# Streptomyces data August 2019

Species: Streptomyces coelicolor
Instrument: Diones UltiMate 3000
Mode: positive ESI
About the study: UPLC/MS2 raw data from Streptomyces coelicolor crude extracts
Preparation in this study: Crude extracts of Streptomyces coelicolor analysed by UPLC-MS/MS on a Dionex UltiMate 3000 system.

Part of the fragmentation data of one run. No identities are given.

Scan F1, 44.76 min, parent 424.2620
large (30-100%): 175.0867 424.2609. medium (5-30%): 232.1697 392.2346 406.2507. small (0-5%): 80.9460.

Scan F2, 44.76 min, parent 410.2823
large (30-100%): 177.0659 218.1902 378.2545. medium (5-30%): 234.2232 350.2594. small (0-5%): 53.9498.

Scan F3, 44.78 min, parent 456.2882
large (30-100%): 206.0924 438.2755 456.2867. medium (5-30%): 343.2385 410.2808 420.2644. small (0-5%): 191.1054 202.0986 204.1138 349.2289 367.2368 377.2228 395.2335.

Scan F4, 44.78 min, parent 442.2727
large (30-100%): 59.0502 410.2442 442.2708. medium (5-30%): 117.0914 177.0662 334.2017 339.2421 382.2492 424.2610. small (0-5%): 152.8128 175.1330 274.1795 365.2236 392.2353.

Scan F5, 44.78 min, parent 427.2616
large (30-100%): 381.2529 409.2482. medium (5-30%): 175.0870 177.0656 228.0741 349.2272 377.2231 395.2343 427.2618. small (0-5%): 342.2764.

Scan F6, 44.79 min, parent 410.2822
large (30-100%): 177.0657 218.1906 378.2536. medium (5-30%): 232.2049 234.2222 403.8824. small (0-5%): 80.0504 351.0551.

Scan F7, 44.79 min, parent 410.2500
large (30-100%): 177.0658 378.2535. medium (5-30%): 218.1901 234.2228. small (0-5%): 72.9558.

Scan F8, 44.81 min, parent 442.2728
large (30-100%): 442.2709. medium (5-30%): 59.0502 177.0661 339.2397 382.2487 410.2430 424.2600. small (0-5%): 117.0914 149.1543 160.8374 274.1783 334.2019 365.2225 392.2343.

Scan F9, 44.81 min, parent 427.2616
large (30-100%): 381.2518 409.2478. medium (5-30%): 175.0869 177.0661 349.2289 377.2219 391.2375 395.2347 427.2610. small (0-5%): 62.0914.

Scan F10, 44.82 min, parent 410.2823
large (30-100%): 177.0661 378.2539. medium (5-30%): 218.1908 234.2216. small (0-5%): 80.0503 147.9890 182.1191 243.2147 314.0694.

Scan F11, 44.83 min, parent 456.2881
large (30-100%): 206.0926 438.2756 456.2866. medium (5-30%): 343.2376 395.2305 410.2801 420.2642. small (0-5%): 330.2074 349.2283 377.2224.

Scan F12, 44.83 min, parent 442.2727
large (30-100%): 442.2712. medium (5-30%): 59.0502 177.0668 382.2487 410.2440 424.2597. small (0-5%): 51.0472 59.9440 60.0697 87.9341 116.9514 117.0918 163.9136 316.1910 334.2003 339.2427 341.2241 365.2238 366.2535 392.2324 393.2122 402.0454 425.9174.

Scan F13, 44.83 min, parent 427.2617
large (30-100%): 381.2545 409.2483. medium (5-30%): 170.0452 177.0674 235.1685 349.2275 377.2223 391.2369 395.2314 427.2642. small (0-5%): 175.0867 342.2022 367.2373.

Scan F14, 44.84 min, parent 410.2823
large (30-100%): 177.0661 378.2535. medium (5-30%): 218.1912 234.2211. small (0-5%): 85.0397 88.9555 94.1049.

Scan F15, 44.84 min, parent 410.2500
large (30-100%): 177.0660 378.2546. medium (5-30%): 58.0448 70.0770 80.0506 150.9256 216.9730 218.1905 232.2064 234.1864 234.2213 244.0661 348.9696. small (0-5%): 50.9654.

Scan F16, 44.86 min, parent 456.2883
large (30-100%): 206.0925 438.2755 456.2864. medium (5-30%): 395.2336 410.2807 420.2649. small (0-5%): 343.2388 349.2253 367.2385 377.2211 392.2744.

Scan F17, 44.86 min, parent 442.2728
large (30-100%): 382.2485 442.2703. medium (5-30%): 59.0502 177.0668 334.2007 339.2437 392.2354 410.2436 424.2607. small (0-5%): 59.8985 75.0211 84.9617 109.9408 117.0917 249.0917 341.2230 383.2359 393.2177.

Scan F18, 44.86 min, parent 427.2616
large (30-100%): 381.2531 409.2487. medium (5-30%): 177.0665 349.2297 377.2227 391.2384 395.2346 409.2982 427.2601. small (0-5%): 84.9874 122.9852 248.2577 363.2463.

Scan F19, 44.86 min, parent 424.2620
large (30-100%): 175.0866 424.2617. medium (5-30%): 232.1694 406.2493. small (0-5%): 53.9367 88.0563 237.8564.

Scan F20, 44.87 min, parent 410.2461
large (30-100%): 378.2542 410.2436. medium (5-30%): 177.0657 218.1903 234.2217. small (0-5%): 63.0824 78.0448 78.0980 80.0505 81.0036 110.8728 169.0101 176.0943 221.8340 234.1862 270.1232.

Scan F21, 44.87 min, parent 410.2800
large (30-100%): 177.0655 218.1908 378.2541. medium (5-30%): 234.2221. small (0-5%): 119.1607.

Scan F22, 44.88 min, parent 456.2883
large (30-100%): 206.0925 438.2756 456.2865. medium (5-30%): 410.2810 420.2633. small (0-5%): 204.1139 343.2385 377.2251 395.2331.

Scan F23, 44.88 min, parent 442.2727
large (30-100%): 442.2708. medium (5-30%): 59.0502 177.0668 334.2034 339.2453 382.2499 410.2447 424.2608. small (0-5%): 75.9481 170.1880 194.9157 290.2132 316.1930 326.0991 392.2382.

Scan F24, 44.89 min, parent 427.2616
large (30-100%): 381.2531 409.2485. medium (5-30%): 177.0659 206.1908 349.2259 363.2422 377.2209 391.2367 395.2336.

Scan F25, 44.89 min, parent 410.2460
large (30-100%): 378.2534 410.2437. medium (5-30%): 177.0666 218.1905 234.2221. small (0-5%): 65.0906 71.0628 88.9042 153.1305 168.8320 232.2052.

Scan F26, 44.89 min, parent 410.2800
large (30-100%): 218.1901 378.2536. medium (5-30%): 177.0665 234.2218 378.2083. small (0-5%): 64.9168 89.0733 100.9745.

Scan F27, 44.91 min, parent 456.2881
large (30-100%): 206.0926 438.2755 456.2864. medium (5-30%): 395.2316 410.2808 420.2647. small (0-5%): 330.2069 343.2371 367.2379.

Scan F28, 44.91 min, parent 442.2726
large (30-100%): 382.2491 442.2704. medium (5-30%): 59.0503 177.0660 410.2442 424.2597. small (0-5%): 117.0917 316.1932 334.2014 339.2437 341.2233 365.2236 382.1252 392.2351 423.3120.

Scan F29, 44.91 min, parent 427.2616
large (30-100%): 381.2528 409.2493. medium (5-30%): 177.0662 349.2305 377.2220 391.2396 395.2336 427.2623. small (0-5%): 54.9896 60.9809 70.9587 124.0921 162.0550 345.2025.

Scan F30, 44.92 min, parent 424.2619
large (30-100%): 175.0864 424.2605. medium (5-30%): 392.2353. small (0-5%): 109.0634 409.6631.

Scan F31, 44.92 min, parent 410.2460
large (30-100%): 378.2539 410.2432. medium (5-30%): 177.0664 218.1910. small (0-5%): 109.0193 233.8137 234.1859.

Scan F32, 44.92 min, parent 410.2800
large (30-100%): 378.2534. medium (5-30%): 177.0664 218.1906 234.1868 234.2228 375.2303 378.2967.

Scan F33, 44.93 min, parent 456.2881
large (30-100%): 206.0926 438.2757 456.2869. medium (5-30%): 343.2384 410.2804 420.2660. small (0-5%): 202.0978 204.1135 377.2230 395.2326.

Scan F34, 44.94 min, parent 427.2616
large (30-100%): 381.2535 409.2485. medium (5-30%): 161.0709 177.0659 349.2292 377.2207 391.2363 395.2328 427.2629. small (0-5%): 51.0404 141.0083 175.0869 208.2028 352.1772 378.7225 394.3620 406.9101.

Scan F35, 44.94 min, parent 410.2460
large (30-100%): 378.2534 410.2436. medium (5-30%): 177.0665 218.1905. small (0-5%): 159.1883 166.0902 234.2215.

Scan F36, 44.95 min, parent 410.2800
large (30-100%): 218.1909 378.2542. medium (5-30%): 177.0661 234.2226 268.9166. small (0-5%): 173.0047.

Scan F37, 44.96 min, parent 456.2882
large (30-100%): 206.0926 438.2758 456.2865. medium (5-30%): 410.2809 420.2634. small (0-5%): 50.0446 219.7905 343.2397 377.2249 382.9910 392.2679 395.2326.

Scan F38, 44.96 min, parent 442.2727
large (30-100%): 382.2479 442.2711. medium (5-30%): 59.0501 177.0661 334.2019 392.2346 410.2441 424.2609. small (0-5%): 59.0812 80.9078 312.1566 316.1926 339.2461.

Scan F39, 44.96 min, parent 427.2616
large (30-100%): 381.2529 409.2487. medium (5-30%): 177.0668 349.2302 377.2241 395.2344 409.2984 427.2662. small (0-5%): 57.0581 81.0025 101.8669 185.2188 249.9208 314.9954 358.2856 391.2416.

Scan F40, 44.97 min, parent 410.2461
large (30-100%): 378.2542 410.2432. medium (5-30%): 177.0659 218.1907. small (0-5%): 55.0348 58.0159 77.0883 234.2214 238.0978 392.2399 398.9261.

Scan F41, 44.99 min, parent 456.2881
large (30-100%): 206.0926 438.2757 456.2864. medium (5-30%): 343.2388 410.2811 420.2674. small (0-5%): 54.9389 87.0454 101.0607 108.0314 298.9649 367.2416 380.6876 381.2039 395.2376 421.2502.

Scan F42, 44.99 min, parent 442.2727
large (30-100%): 442.2706. medium (5-30%): 59.0501 177.0662 382.2476 392.2342 410.2429 424.2599. small (0-5%): 334.2019 339.2445.

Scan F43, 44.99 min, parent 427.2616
large (30-100%): 381.2523 409.2488. medium (5-30%): 175.0875 177.0661 349.2278 377.2220 391.2387 395.2330 427.2613. small (0-5%): 66.0579 201.2150 202.1831.

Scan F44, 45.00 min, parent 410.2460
large (30-100%): 378.2538 410.2435. medium (5-30%): 177.0673 218.1913. small (0-5%): 97.9006 234.2232 346.8501 383.7373.

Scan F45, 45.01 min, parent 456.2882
large (30-100%): 206.0925 438.2755 456.2863. medium (5-30%): 410.2804 420.2644. small (0-5%): 64.9645 88.9131 134.0892 181.0536 262.1193 284.7643 343.2392 371.2295 395.2336.

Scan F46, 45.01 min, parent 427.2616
large (30-100%): 381.2540 409.2492. medium (5-30%): 175.0860 177.0661 349.2266 377.2218 391.2380 395.2339 427.2609. small (0-5%): 75.0432 79.8934 270.0958 356.7075.

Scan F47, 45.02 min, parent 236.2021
large (30-100%): 82.0296 96.0450 236.2005. medium (5-30%): 57.0709 67.0553 81.0707 92.0201 95.0859 97.0684 109.1014 121.1019 138.0920 159.1809 175.0212 199.8714 208.2064. small (0-5%): 68.0670 94.8858.

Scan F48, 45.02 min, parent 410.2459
large (30-100%): 378.2535 410.2425. medium (5-30%): 177.0661 218.1909. small (0-5%): 56.0639 234.2225 235.2514 285.2642 320.9333 377.3945 392.2310.

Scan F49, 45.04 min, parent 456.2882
large (30-100%): 206.0925 438.2757 456.2855. medium (5-30%): 343.2377 410.2804 420.2655. small (0-5%): 50.9858 59.9193 60.0132 71.9460 221.9928 395.2350.

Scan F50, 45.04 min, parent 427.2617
large (30-100%): 381.2532 395.2343 409.2484. medium (5-30%): 175.0867 177.0660 349.2271 367.2382 377.2213 427.2610. small (0-5%): 266.1430.

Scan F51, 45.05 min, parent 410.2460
large (30-100%): 378.2531 410.2428. medium (5-30%): 177.0665 218.1901 234.2221. small (0-5%): 50.9715 109.0764 120.1113.
